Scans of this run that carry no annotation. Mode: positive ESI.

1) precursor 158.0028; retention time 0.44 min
ProductMz	RA
78.9975	59
97.0079	264
106.9921	427
125.0025	1000
158.0026	29

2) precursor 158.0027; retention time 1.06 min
ProductMz	RA
78.9975	41
97.0079	233
98.0604	32
106.9922	332
116.0708	24
125.0025	1000
134.9724	32
140.0704	20
158.0027	24

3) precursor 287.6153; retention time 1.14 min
ProductMz	RA
58.0659	673
70.0658	578
84.0449	332
88.0761	763
98.0604	553
102.0554	345
121.0285	499
136.0758	375
138.0550	334
152.0707	367
164.0704	765
166.0862	389
168.0656	406
181.0495	348
202.0943	510
224.0914	1000
228.0868	338
228.0986	332
230.0891	456
249.1025	430
258.1075	587
270.0972	370

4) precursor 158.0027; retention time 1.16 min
ProductMz	RA
78.9975	42
97.0080	228
98.0604	41
99.0444	30
106.9922	334
125.0025	1000
134.9724	28
158.0027	24

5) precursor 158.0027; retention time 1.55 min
ProductMz	RA
78.9975	36
97.0080	242
98.0604	41
106.9922	332
116.9621	30
125.0026	1000
134.9724	46
140.0705	30
158.0028	25

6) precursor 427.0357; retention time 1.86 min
ProductMz	RA
70.0658	26
126.0551	28
197.0555	18
212.0552	22
213.0857	19
223.1075	22
239.1022	20
241.1181	23
244.0812	22
251.1025	21
257.0773	21
269.1129	396
271.1285	189
283.1289	19
285.1080	33
299.1238	54
300.1318	24
363.1029	18
391.1034	19
409.1266	31
409.1612	22
427.0358	1000

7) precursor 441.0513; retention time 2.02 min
ProductMz	RA
198.0758	12
211.0711	20
223.1076	28
226.0708	26
237.0871	17
237.1232	11
239.1025	13
251.1027	14
253.1178	24
254.1254	11
258.0964	17
265.1180	12
267.1341	18
268.1052	13
271.0922	13
283.1285	350
285.1441	186
297.1435	17
299.1237	28
313.1391	59
314.1470	21
441.0512	1000

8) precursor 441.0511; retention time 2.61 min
ProductMz	RA
168.0654	14
211.0710	24
217.0944	14
223.1076	36
226.0706	31
237.0866	17
237.1229	13
239.1023	12
240.0860	13
241.1179	18
251.1022	17
253.1175	27
258.0966	21
267.1335	26
271.0920	25
283.1284	393
285.1441	229
297.1437	20
299.1234	45
313.1389	69
314.1467	25
441.0512	1000

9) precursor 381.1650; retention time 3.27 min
ProductMz	RA
156.0806	101
201.0910	83
202.0862	83
229.1221	82
243.1011	87
243.1125	172
244.0966	162
257.0807	96
258.1119	86
276.1224	109
289.1046	94
299.1269	88
317.1006	105
317.1368	94
331.1310	87
335.1102	99
349.1031	91
349.1396	232
363.1065	91
363.1582	217
364.1381	124
381.1655	1000

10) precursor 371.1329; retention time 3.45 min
ProductMz	RA
85.0289	366
101.0600	387
111.0442	445
129.0547	431
147.0651	638
177.0908	393
189.0911	381
201.0908	355
205.0860	370
219.1012	373
229.0857	374
247.0965	517
261.1121	413
275.0906	537
289.1065	396
293.1013	450
307.1170	605
321.0935	407
325.1274	417
335.1107	502
353.1195	461
371.1298	1000

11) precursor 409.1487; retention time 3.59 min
ProductMz	RA
83.0496	324
213.0912	336
225.0915	370
243.1015	379
271.0961	332
271.1324	355
285.1113	482
299.1261	336
313.1049	349
327.1209	364
331.1175	463
345.1302	659
349.1386	457
363.1068	423
363.1434	338
373.1286	495
377.1356	1000
377.1710	420
391.1024	390
391.1396	471
391.1476	464
391.1878	324

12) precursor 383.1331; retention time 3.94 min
ProductMz	RA
83.0497	458
201.0907	500
215.1063	573
217.0861	663
227.1065	500
231.1011	729
241.0859	499
245.0806	574
245.1168	559
259.0963	886
259.1326	512
263.0909	497
277.1064	671
287.0910	697
305.1001	778
319.1167	1000
323.1095	507
333.0947	585
337.1253	794
347.1114	624
347.1458	546
365.1205	913

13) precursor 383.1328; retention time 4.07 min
ProductMz	RA
189.0906	605
217.0858	684
231.1012	703
241.0858	589
245.0807	533
245.1167	552
259.0962	974
259.1327	526
277.1061	735
287.0909	743
287.1275	719
291.0851	517
291.1212	671
301.1059	504
305.1008	1000
319.1162	999
333.0944	552
337.1261	785
347.1117	548
351.1561	608
365.1225	587
383.1277	787

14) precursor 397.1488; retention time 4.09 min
ProductMz	RA
173.0958	430
227.1064	498
229.1221	446
231.1015	527
245.0804	425
245.1169	486
255.1013	510
259.0958	669
273.1116	684
277.1062	442
283.0957	436
291.1214	568
301.1061	723
315.1220	507
319.1151	694
329.1015	454
333.1309	657
347.1125	542
351.1415	511
361.1265	545
365.1375	1000
379.1359	939

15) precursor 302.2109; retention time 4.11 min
ProductMz	RA
214.1586	25
229.1821	98
286.0465	18
287.0501	269
302.2108	1000

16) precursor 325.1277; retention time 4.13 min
ProductMz	RA
124.0757	394
173.0959	519
177.0907	429
187.0751	464
191.1062	518
201.0908	694
205.0857	647
215.1061	391
219.1014	904
229.0855	546
233.0798	461
233.1171	435
247.0962	795
261.1116	687
265.1058	544
275.0900	416
279.1223	793
289.1067	412
293.0987	517
307.1157	823
307.2374	494
325.1259	1000

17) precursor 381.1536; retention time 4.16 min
ProductMz	RA
173.0959	404
201.0907	464
215.1066	469
217.0855	377
243.1010	540
257.0799	381
257.1168	521
271.0955	394
275.0907	438
275.1271	482
285.1115	412
289.1062	464
299.1032	381
299.1270	419
303.1203	510
317.1376	593
331.1291	409
335.1454	436
345.1320	621
349.1408	1000
363.1400	838
381.1523	605

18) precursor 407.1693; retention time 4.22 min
ProductMz	RA
227.1061	743
241.0860	547
241.1220	504
255.1008	808
269.1165	567
273.1106	465
283.0963	581
283.1321	667
297.1482	491
301.1061	813
311.1270	597
329.0994	682
329.1381	682
343.1151	556
343.1530	1000
347.1119	490
361.1253	802
361.1613	644
371.1457	478
375.1574	838
389.1186	593
389.1602	778

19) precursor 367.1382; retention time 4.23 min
ProductMz	RA
159.0803	432
173.0958	445
201.0908	622
215.1063	667
219.1015	518
229.0859	442
229.1221	461
243.1010	625
245.1170	483
261.1116	707
271.0959	650
275.1264	459
289.1059	942
303.1215	811
307.1141	462
317.1004	536
321.1316	632
331.1161	535
331.1524	438
335.1240	537
349.1253	1000
367.1361	818

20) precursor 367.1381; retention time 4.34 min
ProductMz	RA
173.0958	435
201.0908	515
205.0860	505
215.1067	455
229.0857	543
229.1221	414
243.1013	786
247.0963	581
257.1167	445
261.1118	594
271.0961	537
275.1268	556
289.1063	745
303.1220	684
307.1151	484
317.1000	418
321.1320	623
335.1248	423
335.1620	398
349.1254	813
349.1640	389
367.1369	1000

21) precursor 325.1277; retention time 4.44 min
ProductMz	RA
159.0803	556
173.0959	408
177.0909	381
187.0751	443
191.1064	532
201.0908	510
205.0857	658
215.1065	383
219.1014	843
229.0857	427
233.0809	500
233.1171	468
247.0962	835
261.1118	573
265.1065	685
275.0904	457
279.1223	673
289.1067	420
293.1012	479
307.1158	582
307.1536	444
325.1266	1000

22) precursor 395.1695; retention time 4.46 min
ProductMz	RA
201.0907	524
229.0858	592
229.1222	529
243.1013	709
257.1169	663
271.0960	779
271.1327	693
285.1111	540
289.1063	680
299.1271	625
303.1212	573
313.1426	521
317.1007	811
317.1373	1000
331.1157	699
331.1523	672
335.1096	696
345.1334	537
349.1257	612
377.1195	665
377.1554	888
395.1676	751

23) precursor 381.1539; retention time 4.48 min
ProductMz	RA
105.0701	569
201.0908	542
203.1065	486
215.1064	577
229.1222	594
243.1012	732
257.1167	735
261.1115	646
271.0959	524
275.1274	592
285.1119	673
289.1052	511
303.0856	480
303.1216	870
317.1371	920
321.1301	569
331.1142	491
335.1465	611
345.1331	661
349.1432	787
363.1403	1000
381.1526	899

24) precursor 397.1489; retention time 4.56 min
ProductMz	RA
187.1115	506
213.0907	599
215.1065	575
217.0857	555
227.1065	628
231.1011	725
245.1170	672
257.1169	511
259.0963	683
273.1117	947
287.0907	528
291.1220	632
301.1065	958
315.1218	573
319.1166	1000
333.1315	708
337.1248	565
347.1115	691
351.1406	552
361.1273	654
379.1368	917
397.1432	786

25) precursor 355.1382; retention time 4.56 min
ProductMz	RA
86.0969	683
119.0857	423
173.0959	470
175.0752	503
189.0907	740
203.1064	503
217.0857	608
231.1014	799
245.0807	443
249.1117	683
259.0960	703
263.0912	545
277.1067	1000
291.1221	684
295.1170	499
305.1012	591
309.1328	531
309.1880	729
323.1104	664
337.1268	897
337.2199	508
355.1365	581

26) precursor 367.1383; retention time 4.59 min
ProductMz	RA
117.0700	466
187.0750	501
201.0909	714
203.1063	465
215.1064	643
219.1010	504
229.0857	645
243.1014	676
247.0964	707
261.1119	750
267.1853	998
271.0960	588
275.0905	455
275.1271	648
289.1063	970
303.1216	802
307.1155	543
317.1004	561
321.1321	699
349.1263	869
349.1620	747
367.1336	1000

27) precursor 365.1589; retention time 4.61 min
ProductMz	RA
199.1117	364
213.0909	382
227.1066	437
231.1015	375
241.1217	418
245.1169	353
255.1015	353
259.0961	419
259.1326	486
273.1113	429
287.0908	351
287.1270	576
301.1429	575
305.1007	415
305.1377	343
319.1168	427
319.1524	413
329.1374	383
333.1450	386
347.1103	345
347.1469	682
365.1591	1000

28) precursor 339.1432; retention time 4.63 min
ProductMz	RA
173.0959	817
187.0752	424
187.1113	409
191.1065	409
201.0908	516
205.0857	511
205.1219	584
215.1064	682
219.1015	1000
229.0856	435
233.1169	772
243.1012	570
247.0963	637
261.1118	923
275.1273	596
279.1220	592
289.1057	465
293.1377	591
303.1221	474
307.1147	479
321.1320	931
339.1425	956

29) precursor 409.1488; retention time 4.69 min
ProductMz	RA
215.1065	611
241.1217	503
243.1015	634
257.1170	501
271.0962	616
271.1321	490
285.1117	795
289.1059	448
299.1271	441
303.1213	688
313.1060	539
331.1165	974
331.1527	459
345.1305	482
345.1684	459
349.1253	631
359.1107	550
363.1424	546
373.1282	492
391.1359	777
391.1731	498
409.1438	1000

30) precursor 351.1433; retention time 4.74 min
ProductMz	RA
157.1010	254
185.0958	252
199.1115	258
203.1064	272
213.0908	294
217.0858	295
217.1222	285
227.1063	342
231.1013	378
245.1169	474
255.1013	288
259.0960	275
259.1327	318
273.1116	603
287.1272	425
291.1212	434
305.1377	515
315.1221	239
319.1161	249
333.1315	581
333.1677	296
351.1395	1000

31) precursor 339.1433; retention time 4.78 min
ProductMz	RA
173.0959	469
191.1065	354
201.0907	452
205.0857	418
215.1064	602
219.1014	611
229.0857	334
229.1219	382
233.0803	435
233.1169	522
243.1012	512
247.0963	531
261.0754	349
261.1118	939
275.1274	515
279.1219	570
289.1059	404
293.1381	573
303.1229	349
307.1167	538
321.1322	833
339.1423	1000

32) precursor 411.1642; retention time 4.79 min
ProductMz	RA
213.0905	439
215.1065	472
229.1222	516
241.0855	538
255.1005	613
259.0968	452
269.1165	431
273.1118	753
287.0911	478
287.1271	754
301.1421	438
305.1015	493
315.1221	924
319.1156	566
333.1326	1000
347.1468	503
361.1264	665
365.1221	505
375.1432	571
379.1357	491
393.1527	778
411.1610	794

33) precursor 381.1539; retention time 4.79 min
ProductMz	RA
201.0907	602
215.0704	424
215.1064	682
229.0856	492
229.1223	674
243.1012	701
247.0961	477
257.1168	678
261.1114	524
271.0958	525
275.1270	556
285.1118	631
289.1058	582
289.1427	429
303.1214	822
317.1376	780
321.1308	577
331.1161	797
335.1475	586
345.1328	667
363.1408	1000
381.1517	679

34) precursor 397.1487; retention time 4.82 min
ProductMz	RA
138.0549	871
189.0905	481
213.0909	558
217.0856	516
227.1064	578
231.1013	544
241.0861	491
245.1166	573
259.0961	927
259.1327	541
273.1123	704
277.1065	529
287.1269	478
301.1065	639
319.1171	1000
333.1319	553
337.1248	565
347.1120	580
351.1408	505
365.1197	563
379.1359	825
397.1432	777

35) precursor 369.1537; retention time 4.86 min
ProductMz	RA
159.0803	570
173.0959	557
175.0753	528
189.0908	622
203.1064	635
213.0907	538
217.0855	719
231.1012	866
235.0961	505
245.0805	562
245.1171	1000
259.0962	755
273.1116	767
277.1066	719
291.1218	980
305.1376	726
309.1326	674
319.1163	681
333.1324	495
337.1248	688
351.1424	816
369.1525	588

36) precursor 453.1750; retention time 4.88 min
ProductMz	RA
109.0650	477
243.1010	480
269.1169	569
283.0959	485
283.1324	512
287.1266	497
297.1117	709
301.1064	649
311.1265	558
315.1215	781
325.1063	533
329.1374	641
343.1152	651
357.1318	1000
361.1250	699
375.1059	664
375.1421	777
389.1583	584
403.1381	681
417.1534	735
435.1660	693
453.1704	867

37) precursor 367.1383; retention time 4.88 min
ProductMz	RA
173.0959	369
201.0908	377
215.1066	404
229.0859	452
229.1220	384
243.1012	527
247.0964	425
261.1118	641
271.0960	443
271.1319	368
275.0906	391
289.1064	711
289.1428	438
303.1220	438
307.1163	546
317.1006	441
321.1319	450
331.1535	382
335.1089	494
349.1269	736
349.1611	365
367.1349	1000

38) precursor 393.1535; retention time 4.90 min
ProductMz	RA
213.0909	226
215.1064	247
227.1067	303
241.1217	380
245.1169	236
255.1012	268
269.1166	365
273.1114	316
287.1272	428
297.1117	296
301.1056	231
301.1421	297
315.1212	500
329.1370	358
333.1305	295
343.1146	263
347.1479	389
357.1326	260
361.1278	340
375.1416	557
375.1780	269
393.1500	1000

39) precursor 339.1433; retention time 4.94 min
ProductMz	RA
159.0803	387
173.0959	545
187.1115	408
191.1064	392
201.0908	624
205.0857	475
215.1063	571
219.1013	660
229.0858	393
233.0804	382
233.1170	875
243.1012	538
247.0963	604
247.1322	445
261.1116	1000
275.1274	534
279.1218	532
289.1057	454
293.1375	583
307.1166	537
321.1316	799
339.1418	932

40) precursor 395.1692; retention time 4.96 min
ProductMz	RA
201.0908	608
229.1221	624
243.1010	529
257.1169	716
271.0959	597
271.1324	733
275.1271	536
289.1059	634
289.1426	557
299.1270	877
303.1220	716
317.1009	797
317.1375	796
331.1529	779
335.1111	696
345.1313	706
349.1268	626
349.1614	545
359.1479	583
377.1218	530
377.1568	848
395.1658	1000

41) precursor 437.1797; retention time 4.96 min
ProductMz	RA
225.0905	441
227.1063	402
253.1215	441
281.1173	412
285.1116	482
299.1270	478
313.1424	508
327.1222	431
331.1165	583
341.1367	609
345.1310	414
359.1118	530
359.1466	613
373.1254	404
373.1624	425
377.1561	481
387.1416	467
391.1370	488
401.1585	701
419.1300	515
419.1704	611
437.1823	1000

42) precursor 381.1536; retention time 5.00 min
ProductMz	RA
68.0329	419
173.0958	454
201.0907	434
215.1064	643
229.0856	433
229.1219	591
243.1014	584
247.0961	466
257.1170	694
261.1117	491
271.0962	462
275.1273	536
289.1064	496
303.1219	1000
317.1378	597
321.1309	412
331.1165	589
335.1478	650
345.1328	407
363.1423	944
363.1781	404
381.1503	1000

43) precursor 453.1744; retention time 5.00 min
ProductMz	RA
213.0905	275
241.1220	276
269.0800	267
269.1167	348
297.1117	441
301.1064	275
311.1280	305
315.1218	413
329.1376	455
343.1165	299
347.1454	266
357.1322	532
361.1266	341
375.1057	272
375.1422	441
389.1559	283
403.1369	398
417.1526	321
421.1500	300
435.1660	407
435.2844	424
453.1734	1000

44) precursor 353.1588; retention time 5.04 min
ProductMz	RA
173.0959	524
187.1115	464
201.0908	453
215.1064	615
229.1218	545
233.1171	549
247.0965	503
247.1325	521
257.1169	494
261.1119	521
275.0909	679
275.1272	873
289.1426	621
293.1013	458
293.1376	521
303.1215	503
307.1534	468
317.1375	429
321.1299	430
335.1118	438
335.1477	781
353.1580	1000

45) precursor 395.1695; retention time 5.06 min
ProductMz	RA
215.1062	562
229.0853	471
229.1220	521
243.1012	529
257.1165	660
271.0961	463
271.1324	644
285.1117	467
289.1427	533
299.1272	698
303.1212	559
313.1428	454
317.1008	507
317.1372	1000
331.1534	593
335.1109	487
335.1457	489
345.1315	695
349.1275	454
359.1479	511
377.1575	872
395.1653	941

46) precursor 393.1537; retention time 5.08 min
ProductMz	RA
199.1115	233
215.1064	236
227.1063	379
241.1218	272
255.1012	272
269.1170	299
273.1114	304
287.1271	448
297.1117	257
301.1429	263
315.1215	481
315.1579	229
329.1376	298
329.1742	241
333.1316	385
343.1155	275
347.1479	352
357.1323	254
361.1279	312
375.1419	499
375.1764	230
393.1505	1000

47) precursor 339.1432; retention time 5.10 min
ProductMz	RA
159.0801	414
173.0958	460
177.0907	406
201.0908	667
205.0856	442
205.1220	461
215.1062	613
219.1011	671
229.0855	440
233.0804	406
233.1169	682
243.1009	434
247.0958	609
261.1116	1000
275.1273	602
279.1219	722
289.1065	484
293.1375	614
307.1166	536
321.1323	977
321.1680	444
339.1420	919

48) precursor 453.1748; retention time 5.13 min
ProductMz	RA
109.0650	381
167.0701	373
227.1064	402
241.0857	354
255.1011	471
269.1163	481
273.1122	384
283.0959	367
297.1117	517
311.1277	396
315.1217	580
329.1384	433
343.1161	526
357.1328	748
375.1068	370
375.1422	728
385.1269	336
403.1369	599
417.1537	514
421.1447	367
435.1650	609
453.1737	1000

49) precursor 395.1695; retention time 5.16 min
ProductMz	RA
164.0704	840
196.0965	1000
201.0906	367
215.1063	484
243.1015	499
257.1166	463
271.0961	407
271.1323	531
275.1268	407
285.1119	429
289.1435	426
299.1270	486
303.1214	432
317.1014	531
317.1373	757
331.1156	393
331.1532	469
345.1319	472
349.1632	402
359.1480	563
377.1570	719
395.1652	657

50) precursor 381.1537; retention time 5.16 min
ProductMz	RA
201.0906	386
215.1064	464
229.1220	412
243.1011	476
243.1377	303
257.1168	559
261.1120	471
271.1326	361
275.1271	490
285.1119	405
289.1056	365
289.1429	306
303.1220	734
317.1375	441
321.1318	440
331.1165	438
335.1482	434
345.1324	389
349.1245	512
363.1431	675
363.1779	304
381.1510	1000

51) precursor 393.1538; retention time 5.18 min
ProductMz	RA
213.0908	317
227.1064	382
241.1220	349
245.1170	314
255.1017	341
255.1376	302
269.1168	393
273.1112	354
287.1273	495
297.1117	337
301.1059	332
301.1425	329
315.1222	611
315.1580	316
329.1376	415
333.1313	362
343.1165	356
347.1479	432
361.1245	429
375.1425	652
375.1783	351
393.1507	1000

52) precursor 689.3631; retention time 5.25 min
ProductMz	RA
135.0677	14
176.1068	483
177.1146	114
206.1173	118
216.1013	13
234.1122	33
601.3476	385
689.3632	1000

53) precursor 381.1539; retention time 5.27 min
ProductMz	RA
201.0907	460
215.1065	554
229.0858	339
229.1222	458
233.1169	356
243.1014	547
257.1169	482
261.1120	429
271.0961	368
271.1326	384
275.1273	513
285.1115	539
289.1064	461
303.1221	882
317.1377	550
321.1320	548
331.1167	554
335.1478	528
349.1271	395
363.1424	677
363.1781	399
381.1512	1000

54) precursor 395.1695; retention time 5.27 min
ProductMz	RA
201.0909	463
215.1063	506
229.0857	425
229.1222	439
243.1016	413
257.1170	564
271.0960	457
271.1325	528
285.1114	500
289.1072	454
289.1426	434
299.1277	612
303.1222	527
317.1011	594
317.1379	1000
331.1528	688
335.1465	474
345.1327	572
349.1632	508
363.1443	420
377.1580	822
395.1656	795

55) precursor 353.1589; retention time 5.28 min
ProductMz	RA
173.0960	469
189.0909	429
201.0908	486
215.1065	572
229.1222	629
233.0809	432
233.1171	513
243.1013	427
247.0962	458
247.1326	468
257.1171	471
261.1118	453
275.0913	501
275.1274	791
289.1429	514
293.1025	428
293.1376	585
303.1218	520
307.1535	628
321.1322	448
335.1481	823
353.1579	1000

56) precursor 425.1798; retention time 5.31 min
ProductMz	RA
68.0327	715
68.0348	616
227.1064	703
241.1221	624
269.0809	577
269.1173	707
287.0919	554
287.1273	728
301.1071	574
301.1432	655
315.1223	798
319.1173	735
329.1381	994
333.1315	624
347.1122	779
347.1478	1000
361.1629	580
365.1215	720
375.1065	676
375.1428	797
407.1669	715
425.1777	910

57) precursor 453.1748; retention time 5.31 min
ProductMz	RA
231.1017	400
255.1011	493
269.1169	477
283.0970	447
287.1272	472
301.1434	513
315.1226	627
325.1069	415
329.1366	517
333.1327	449
343.1173	485
347.1465	472
357.1323	949
361.1242	539
375.1424	929
389.1583	531
393.1518	402
403.1381	784
417.1525	472
421.1502	494
435.1651	720
453.1700	1000

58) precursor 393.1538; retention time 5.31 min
ProductMz	RA
227.1065	334
231.1011	260
241.1219	389
245.1172	224
255.1009	310
257.1168	197
269.1169	256
273.1115	300
287.1272	432
297.1117	274
301.1063	282
301.1427	320
315.1214	435
315.1583	250
329.1355	304
333.1320	305
343.1164	305
347.1480	377
361.1256	317
375.1424	453
375.1782	214
393.1516	1000

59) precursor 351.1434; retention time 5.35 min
ProductMz	RA
173.0961	255
199.1115	312
203.1065	318
213.0910	364
217.0860	304
217.1222	299
227.1063	350
229.1218	235
231.1015	435
245.1170	514
259.0960	365
259.1327	325
273.1117	582
273.1483	238
287.1273	259
291.1221	507
305.1375	479
315.1224	260
319.1170	337
333.1326	503
333.1690	434
351.1408	1000

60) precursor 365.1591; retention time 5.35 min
ProductMz	RA
171.1166	301
199.1116	333
217.1221	366
227.1063	415
231.1013	418
241.1220	435
245.1171	431
255.1012	324
259.0962	307
259.1326	460
269.1168	372
273.1116	433
273.1479	297
287.1271	666
301.1432	517
305.1017	337
305.1369	519
315.1212	419
319.1534	496
329.1381	420
347.1477	750
365.1553	1000

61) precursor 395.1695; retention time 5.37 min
ProductMz	RA
68.0715	938
201.0907	499
229.1222	692
243.1011	571
257.1169	498
271.0962	508
271.1331	596
275.1271	595
289.1067	535
289.1431	608
299.1274	693
303.1215	613
317.1012	527
317.1374	912
331.1535	839
335.1466	469
345.1321	597
349.1635	527
359.1490	490
363.1441	574
377.1578	744
395.1660	1000

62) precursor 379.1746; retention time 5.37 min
ProductMz	RA
68.0614	404
227.1064	378
241.1219	442
245.1168	383
255.1375	414
259.0962	422
259.1327	410
273.1118	418
273.1479	404
283.1326	383
287.1275	521
301.1063	458
301.1430	655
315.1586	517
319.1165	505
319.1523	417
333.1328	446
333.1680	395
347.1449	384
361.1268	465
361.1626	650
379.1717	1000

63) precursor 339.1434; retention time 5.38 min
ProductMz	RA
121.0649	536
159.0803	467
173.0959	634
177.0908	412
191.1064	472
201.0908	624
205.0858	428
205.1220	454
215.1065	490
219.1014	725
229.0856	411
233.1169	783
243.1013	427
247.0962	555
261.1118	1000
275.1273	479
279.1222	833
289.1068	484
293.1382	670
307.1159	556
321.1327	609
339.1419	951

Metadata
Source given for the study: environmental samples
MS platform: QExactive+
Preparation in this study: Dried extracts redissolved in 50% aqueous methanol; C18 UHPLC, water/acetonitrile with 0.1% formic acid, 0.4 mL/min gradient; Q Exactive+ positive mode data-dependent MS/MS.
Treatment: DOM plus medium algal extract (15 ug)
Material: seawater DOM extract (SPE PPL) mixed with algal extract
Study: DOM LCMS Interlab Ring Trial - Lab 9
